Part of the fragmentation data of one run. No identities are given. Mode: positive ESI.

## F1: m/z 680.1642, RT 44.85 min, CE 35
<pre>
211.9882/4
231.0882/9
255.1249/3
273.2510/3
316.1205/4
334.1224/5
377.1328/3
395.0745/100
480.1473/3
498.0767/14
516.0533/23
</pre>

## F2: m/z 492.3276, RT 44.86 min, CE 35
<pre>
474.7102/23
475.3457/100
</pre>

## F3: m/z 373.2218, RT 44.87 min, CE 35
<pre>
109.0433/2
119.0732/9
133.1338/4
135.0308/14
175.0585/17
193.0764/30
211.1321/100
</pre>

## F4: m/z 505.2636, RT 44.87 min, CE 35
<pre>
147.0990/7
171.2016/6
211.9916/22
320.8430/24
327.1992/26
329.3308/10
336.2181/7
373.8886/43
377.1566/100
411.0205/13
420.2422/8
425.1711/10
453.0591/100
454.1925/8
457.2323/7
459.6786/11
460.7598/7
471.0004/23
473.4161/10
488.1751/55
489.0681/14
490.3626/8
</pre>

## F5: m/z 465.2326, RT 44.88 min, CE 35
<pre>
303.2397/2
407.2373/100
408.4207/8
447.2871/5
</pre>

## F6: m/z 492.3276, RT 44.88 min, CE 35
<pre>
474.4971/10
475.2856/100
</pre>

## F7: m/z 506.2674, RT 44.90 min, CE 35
<pre>
211.1423/24
211.8978/9
320.8192/33
327.1718/16
338.8493/31
353.2863/10
372.8976/27
374.0326/71
377.1734/100
418.4109/11
424.7296/15
442.7785/11
453.2324/94
462.3925/9
463.3662/9
470.2291/13
471.2061/14
478.0479/12
479.2435/11
487.3773/10
488.2414/48
489.0611/21
</pre>

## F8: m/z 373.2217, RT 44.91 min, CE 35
<pre>
109.0142/2
118.9851/9
133.0858/3
135.1288/15
175.1210/16
193.1393/26
211.1515/100
</pre>

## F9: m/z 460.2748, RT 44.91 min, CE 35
<pre>
147.0043/7
190.9980/6
235.0480/11
279.1015/7
322.9833/7
341.2699/2
367.0843/3
397.1369/13
443.1810/100
</pre>

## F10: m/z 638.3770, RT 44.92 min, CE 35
<pre>
191.0229/7
235.0175/9
278.9766/9
322.9653/6
366.9979/4
411.0511/3
542.9581/10
585.1151/100
</pre>

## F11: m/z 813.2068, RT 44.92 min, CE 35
<pre>
271.0792/63
403.1008/3
433.1084/6
475.1434/2
519.1268/100
565.1165/4
645.2133/2
651.1135/77
663.3713/3
681.0314/3
795.1864/6
</pre>

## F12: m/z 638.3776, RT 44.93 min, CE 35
<pre>
190.9877/8
235.0312/9
278.8983/8
322.9738/7
367.0800/4
411.0947/2
543.0165/9
585.0848/100
</pre>

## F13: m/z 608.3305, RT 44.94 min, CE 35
<pre>
190.9750/5
203.0722/3
205.0403/2
235.0032/6
249.0395/5
279.0528/5
293.1415/4
322.9406/4
335.1409/3
337.0516/4
378.9547/3
381.0555/4
423.0804/2
466.9045/2
510.9907/3
513.0368/4
527.0449/5
554.9958/100
572.8029/2
590.3196/5
</pre>

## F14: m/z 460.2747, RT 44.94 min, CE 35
<pre>
146.9893/6
190.9382/6
234.9646/10
278.9739/8
295.0515/4
323.1179/6
341.1715/2
367.0915/2
396.9657/14
443.1218/100
</pre>

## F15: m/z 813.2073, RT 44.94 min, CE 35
<pre>
271.0608/61
313.2015/2
403.1976/3
433.1354/7
475.1688/2
519.0724/100
565.0998/3
651.1118/79
663.1688/2
681.1356/2
726.9494/2
794.7324/2
795.3766/2
</pre>

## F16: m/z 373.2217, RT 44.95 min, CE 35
<pre>
118.9859/7
120.0551/4
134.9457/10
136.1284/11
175.1928/14
176.1452/16
193.0561/16
194.1583/29
211.0970/50
212.1818/100
332.2271/2
356.1084/7
365.3202/3
</pre>

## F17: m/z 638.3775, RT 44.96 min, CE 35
<pre>
191.0340/7
234.9897/9
279.0208/9
322.9828/7
367.1124/6
411.0784/3
542.5483/2
543.1733/7
585.0927/100
</pre>

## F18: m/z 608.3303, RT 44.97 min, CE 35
<pre>
191.0532/5
203.0127/3
204.9786/3
234.9675/8
247.1293/2
249.0134/6
278.8952/6
293.0113/5
323.0773/5
335.0487/3
337.0629/4
366.9599/2
379.0139/4
380.9578/4
422.8964/3
425.0547/3
510.9969/2
513.0869/3
527.1960/4
554.3108/10
554.9958/100
590.2048/6
</pre>

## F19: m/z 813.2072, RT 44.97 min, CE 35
<pre>
271.0839/57
403.1559/3
433.1494/6
475.1683/2
519.1103/100
565.1378/3
651.1066/77
795.0018/3
</pre>

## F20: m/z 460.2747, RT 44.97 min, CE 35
<pre>
147.0328/5
190.9392/6
235.0506/10
278.9113/7
323.0032/8
341.1670/4
367.0285/3
396.9879/15
443.1076/100
</pre>

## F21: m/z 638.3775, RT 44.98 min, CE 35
<pre>
190.9581/4
192.0229/2
234.9149/5
236.0415/4
279.0404/6
280.0263/4
323.1961/3
324.1655/3
543.2616/3
544.1597/9
585.3797/14
586.1254/100
621.2748/2
</pre>

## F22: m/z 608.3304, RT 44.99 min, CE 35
<pre>
191.0621/4
203.0387/3
235.1191/6
249.0314/5
279.0247/5
293.0467/5
322.8748/4
335.0851/3
336.9352/4
378.9969/4
381.1259/2
422.8656/3
513.0726/4
527.0494/5
554.9625/100
590.2664/6
</pre>

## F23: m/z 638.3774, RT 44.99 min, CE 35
<pre>
190.9562/4
192.0706/2
234.9855/5
236.0864/3
278.9533/5
280.0288/3
323.0266/3
324.0072/4
368.1169/2
543.2319/2
544.1032/8
585.9917/100
</pre>

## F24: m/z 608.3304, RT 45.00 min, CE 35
<pre>
191.0209/4
192.0878/2
235.2401/3
236.1651/4
248.9842/2
250.0865/2
279.0547/2
280.0226/4
293.1155/3
294.1070/2
322.6891/2
324.0413/2
380.0050/3
382.0964/3
424.0715/2
511.7904/2
513.7870/3
528.0151/5
555.1776/9
556.0770/100
573.2197/2
591.2875/6
</pre>

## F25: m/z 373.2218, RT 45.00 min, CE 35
<pre>
132.8791/4
135.0289/10
135.8932/6
176.1314/9
190.9386/6
193.0620/19
194.2088/42
196.0657/3
211.1024/67
212.2124/100
239.9637/13
258.7429/8
284.1658/6
288.7645/7
298.2116/4
312.3620/13
338.3120/10
341.9620/4
342.9898/7
346.2299/8
356.2002/16
360.1377/4
</pre>

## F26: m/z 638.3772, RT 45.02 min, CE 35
<pre>
191.0199/4
192.0622/3
234.8907/6
236.0587/3
278.9213/6
280.0251/5
323.1019/3
324.0078/5
368.1233/4
412.1017/2
543.3262/3
544.1423/6
585.4142/15
586.1291/100
</pre>

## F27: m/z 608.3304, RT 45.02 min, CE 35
<pre>
191.0623/3
235.0448/3
235.9991/3
248.9647/2
249.9608/3
279.9655/3
293.0270/2
368.1441/2
513.1025/2
514.0347/3
527.6356/2
528.2962/2
555.9005/100
573.9046/2
591.2690/4
</pre>

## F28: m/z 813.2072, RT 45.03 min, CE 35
<pre>
271.0853/69
272.1448/36
403.1748/4
404.2220/2
433.1208/6
434.1382/3
475.1398/2
476.1896/3
519.1472/96
520.0860/100
565.1389/2
566.2043/3
651.1579/56
652.1076/87
728.2064/2
796.1011/2
</pre>

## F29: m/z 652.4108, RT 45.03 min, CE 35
<pre>
339.2028/2
383.2487/3
561.2446/26
635.1292/100
</pre>

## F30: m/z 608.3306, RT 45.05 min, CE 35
<pre>
191.0109/3
192.1380/2
234.9670/4
236.0388/3
279.0020/3
293.1835/3
336.0963/2
337.9708/2
423.9860/2
467.7247/2
514.0626/4
527.8278/3
555.9236/100
573.7269/3
591.1891/5
</pre>

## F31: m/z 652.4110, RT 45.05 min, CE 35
<pre>
339.2072/3
561.1995/27
634.5756/8
635.1857/100
</pre>

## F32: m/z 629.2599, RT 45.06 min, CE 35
<pre>
571.3759/7
611.2840/100
612.1497/2
</pre>

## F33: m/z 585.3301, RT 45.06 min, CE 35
<pre>
191.0207/16
234.7719/19
323.0438/6
359.4095/4
361.2978/8
389.2750/4
405.1255/4
423.2249/4
453.0940/8
455.0074/5
465.1422/10
488.2288/4
505.4595/4
523.2247/31
525.2447/10
527.9236/7
541.2520/100
542.9604/10
549.1802/6
567.2203/97
568.4568/13
570.1699/8
</pre>

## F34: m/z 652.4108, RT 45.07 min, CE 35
<pre>
339.1856/2
383.2830/2
427.2614/2
561.2790/26
599.0707/2
635.1848/100
</pre>

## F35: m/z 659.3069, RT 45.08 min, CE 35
<pre>
217.2503/2
227.0538/2
286.2025/2
292.7734/2
397.1259/2
408.4015/3
438.8543/3
467.0190/3
479.1652/4
537.9123/5
598.8947/4
627.3044/3
640.7017/11
641.3422/100
642.3619/6
</pre>

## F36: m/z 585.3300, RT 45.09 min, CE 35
<pre>
171.9887/3
190.9971/8
234.9058/11
278.9503/6
284.1657/4
366.9899/5
407.4476/4
411.0914/3
415.2087/3
438.0327/4
463.1380/6
475.3644/4
482.2064/3
499.1329/6
523.3262/25
524.8932/7
527.4595/8
541.3441/100
543.0234/7
553.3967/3
567.2563/53
575.8768/11
</pre>

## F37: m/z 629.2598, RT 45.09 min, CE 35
<pre>
571.4044/6
611.2759/100
</pre>

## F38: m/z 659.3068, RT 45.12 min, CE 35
<pre>
479.3190/2
482.0266/3
483.3527/4
525.4997/4
577.7831/4
578.7637/3
615.4726/5
641.3328/100
642.2338/8
</pre>

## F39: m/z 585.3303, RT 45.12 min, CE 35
<pre>
191.1762/9
234.9402/15
277.1793/3
279.1570/5
366.8894/4
411.3177/3
423.3556/5
441.3867/6
495.1572/3
503.9753/5
523.3376/25
524.3411/3
525.1990/6
539.3259/5
541.2855/88
542.9830/9
549.2743/4
555.2629/7
557.2741/5
567.2294/100
568.1347/10
570.3380/3
</pre>

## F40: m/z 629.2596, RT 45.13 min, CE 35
<pre>
571.3203/6
611.2580/100
612.3182/3
</pre>

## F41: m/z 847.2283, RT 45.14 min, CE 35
<pre>
302.0800/7
317.1879/100
351.1195/18
359.2121/17
369.0731/52
425.1145/6
461.1241/11
479.0726/89
521.0428/4
523.1966/4
667.2072/9
685.0080/23
709.3852/19
803.3862/3
828.2468/6
829.2122/13
</pre>

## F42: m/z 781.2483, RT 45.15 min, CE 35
<pre>
255.1578/15
261.0295/29
271.2368/15
301.2957/11
323.3390/11
503.1445/21
537.2279/14
573.3159/11
574.3116/11
589.4630/28
601.4894/14
605.4625/15
617.1120/28
649.1404/15
650.7462/29
651.3469/83
700.5859/18
711.4737/13
748.2874/90
749.2618/19
762.2380/48
763.2991/100
</pre>

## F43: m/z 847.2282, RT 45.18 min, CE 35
<pre>
302.1848/3
317.1579/100
351.1680/9
359.1476/19
367.7912/2
369.0410/50
382.9132/3
425.0897/4
461.1882/9
479.1004/67
523.1916/6
649.0893/3
667.2708/8
684.9672/25
709.3211/12
811.1888/5
828.6681/12
829.3574/8
</pre>

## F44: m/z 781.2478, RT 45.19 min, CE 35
<pre>
255.1287/44
261.1750/35
296.8900/13
327.1476/19
429.9382/11
443.5004/12
458.7869/14
527.4747/13
582.9809/11
589.3896/13
618.5089/25
650.8256/46
651.4260/83
655.3541/16
659.0585/18
708.1077/12
736.4898/13
737.3453/16
748.2929/77
762.1993/43
763.2967/100
772.0187/29
</pre>

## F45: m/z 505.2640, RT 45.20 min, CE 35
<pre>
283.1791/6
289.2404/9
293.2791/26
294.2266/100
307.1333/19
308.1754/17
313.2164/14
320.9716/6
336.9445/10
342.2274/10
343.3228/18
357.2124/7
372.6653/7
417.1845/7
431.1375/6
446.8783/8
447.7099/9
459.0147/7
461.1286/10
469.3060/14
487.3416/30
488.1819/14
</pre>

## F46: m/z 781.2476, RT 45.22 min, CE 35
<pre>
255.1158/43
261.2163/23
271.0508/8
441.2852/23
442.1238/7
503.1167/15
533.1480/7
573.1038/24
584.0453/8
589.4969/7
605.4514/11
618.5225/8
619.4064/7
649.2993/13
651.1201/100
730.7791/15
735.3000/11
737.5500/18
744.6577/7
748.2348/14
762.1143/38
763.1887/39
</pre>

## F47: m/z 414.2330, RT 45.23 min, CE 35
<pre>
234.1515/18
247.9720/15
259.0211/28
271.3199/22
294.8570/14
327.2928/13
328.3115/28
336.3087/12
347.7928/24
356.2157/43
359.9138/22
368.1153/16
368.7381/15
371.1762/26
383.2780/31
386.4704/41
395.4848/56
396.1095/100
397.2898/99
399.0602/15
400.4329/12
406.3234/12
</pre>

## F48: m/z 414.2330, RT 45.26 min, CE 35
<pre>
127.0525/56
185.1329/11
232.0317/10
232.9860/13
235.2814/18
236.1251/11
238.9639/16
253.0487/12
313.0985/11
324.3434/15
327.2870/19
339.7682/13
344.2349/20
350.2018/23
368.2660/27
378.0004/15
383.8183/15
386.2206/32
395.0412/15
396.3511/100
400.2822/27
403.4187/10
</pre>

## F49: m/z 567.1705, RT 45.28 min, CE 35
<pre>
271.0591/18
272.1241/9
273.1990/18
315.1472/15
369.1327/13
387.2019/6
393.2704/7
404.3721/6
405.0906/100
417.1023/10
434.2284/20
435.1685/32
459.2069/11
471.2892/7
507.3270/5
512.7285/23
513.4341/9
530.4141/5
534.5366/5
548.4572/12
549.2025/23
552.7910/5
</pre>

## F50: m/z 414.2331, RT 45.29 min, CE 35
<pre>
192.1354/25
272.0469/12
282.2926/29
287.1749/12
294.2589/17
316.0631/40
328.2820/13
329.1699/34
339.0674/32
341.1612/33
342.0795/31
354.2054/58
369.3536/13
370.3420/26
377.2193/34
383.2924/51
385.1860/34
386.1282/20
395.3028/54
396.2840/100
397.1907/22
399.4650/11
</pre>

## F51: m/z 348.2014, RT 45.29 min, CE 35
<pre>
136.0563/19
138.9169/8
177.1085/7
214.1443/13
242.8791/15
248.3033/7
249.1244/11
258.0664/19
260.2514/17
272.9029/9
275.7853/7
284.3202/7
286.1509/28
289.2328/8
300.2164/8
316.0533/8
316.7874/10
323.9083/23
330.2332/100
331.0831/13
333.3070/14
339.0197/38
</pre>

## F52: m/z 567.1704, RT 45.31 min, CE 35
<pre>
193.1186/5
271.0451/16
272.1727/32
273.0565/17
305.2436/7
315.1151/10
318.8872/6
339.1196/6
369.2720/16
393.4106/19
405.0559/100
433.3188/17
434.1808/35
435.0785/71
458.9568/15
471.0516/8
477.6504/8
512.8323/14
530.2533/10
531.2029/19
548.2187/27
549.2436/37
</pre>

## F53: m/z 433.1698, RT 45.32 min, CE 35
<pre>
156.8890/6
172.9979/11
221.0416/5
232.7592/5
253.0464/6
270.9641/75
295.2249/11
296.3430/5
313.1033/10
316.1757/6
343.2155/5
368.2981/4
374.1433/4
387.1844/7
389.1948/18
396.4247/14
397.2399/100
397.9494/5
406.4021/4
415.1583/89
418.1525/8
423.9216/4
</pre>

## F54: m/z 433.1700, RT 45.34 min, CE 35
<pre>
151.0388/6
225.1400/11
230.9840/4
249.0459/4
254.1086/8
271.1351/100
287.1711/4
289.2747/13
295.3045/5
299.2585/4
301.1212/4
318.1201/4
363.1831/6
386.3176/3
387.1518/13
388.3450/11
391.3890/5
396.3452/41
397.0884/95
398.0288/7
405.2620/17
415.0268/58
</pre>

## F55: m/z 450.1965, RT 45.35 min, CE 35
<pre>
167.0407/100
169.0306/7
185.1157/12
202.0948/6
287.1439/10
288.2316/26
327.1770/26
373.1765/36
378.3216/10
390.0623/9
392.2692/6
397.1644/24
407.2437/10
414.3711/25
415.0349/38
420.1151/81
422.2796/16
432.2135/60
433.0119/92
438.0439/9
440.6770/7
441.4049/7
</pre>

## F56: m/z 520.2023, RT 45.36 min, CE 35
<pre>
161.1011/14
191.0304/100
227.0435/2
271.0913/5
272.1445/5
340.2689/8
341.2784/4
358.1559/35
380.7000/2
400.1465/10
466.9756/14
476.2654/2
483.9910/5
485.1074/5
501.6017/2
502.4083/23
503.2747/14
</pre>

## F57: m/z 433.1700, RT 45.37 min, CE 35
<pre>
225.1237/6
271.1079/13
309.0585/2
354.8129/3
387.0371/2
396.9819/100
398.0972/8
415.3459/12
</pre>

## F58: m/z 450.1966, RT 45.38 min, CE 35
<pre>
138.9709/8
167.1213/83
169.1600/7
185.2246/4
227.1920/4
263.1841/7
267.7503/5
272.3401/5
277.1006/10
288.1599/8
327.2659/18
373.2139/32
379.0831/6
396.0626/7
397.1833/12
405.9164/9
415.1470/53
420.1587/7
422.0521/5
431.5070/14
432.1573/41
433.0528/100
</pre>

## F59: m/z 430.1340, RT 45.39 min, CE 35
<pre>
147.0697/6
216.1108/2
218.9654/4
230.9660/10
248.0367/3
248.9758/22
253.2720/4
263.0799/8
279.0944/3
293.0734/25
307.0845/7
337.1519/13
341.1381/5
350.9973/6
367.2832/2
376.1923/3
376.9452/5
385.1970/4
394.9992/100
411.1082/6
413.2619/50
421.4200/3
</pre>

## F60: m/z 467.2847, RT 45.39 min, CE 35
<pre>
144.0030/3
145.1218/4
146.0279/13
219.0523/5
258.0467/11
269.1576/6
273.2200/7
274.1443/23
275.1274/100
276.2426/19
287.1530/32
291.8701/3
305.1222/69
338.1910/42
345.2537/26
381.0844/14
421.4456/3
423.2459/7
430.9623/4
449.0410/27
450.2153/24
458.1039/4
</pre>

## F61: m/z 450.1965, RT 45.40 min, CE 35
<pre>
167.0820/71
185.0899/13
201.9786/8
240.8428/11
287.2240/10
288.1534/9
293.2573/9
302.2374/6
316.3794/7
317.2773/6
327.2508/18
373.2226/21
389.1826/7
397.1410/20
405.6820/8
414.1087/10
415.0056/53
426.6979/6
431.1030/9
432.2206/52
433.0658/100
435.4274/7
</pre>

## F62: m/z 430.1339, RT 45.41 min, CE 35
<pre>
126.8765/5
144.9252/5
147.0766/8
175.1338/3
189.0109/6
219.0616/5
230.8091/48
248.9277/60
262.9751/6
279.0731/5
292.3636/3
293.2257/24
307.0504/6
337.2596/8
350.6897/4
376.2045/4
376.8770/34
394.2857/15
394.9504/100
411.3446/7
412.3099/40
413.0678/80
</pre>

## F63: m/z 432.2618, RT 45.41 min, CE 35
<pre>
354.9637/3
396.4597/14
397.0874/100
</pre>

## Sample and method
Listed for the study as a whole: Petroselinum crispum, blank sample
Mass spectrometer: LTQ-FT (Thermo Fisher Scientific)
This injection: organism: Petroselinum crispum; cultivar: Paramount; treatment: greenhouse grown; tissue: shoot
Project: LC-MS analysis of parsley
Accession: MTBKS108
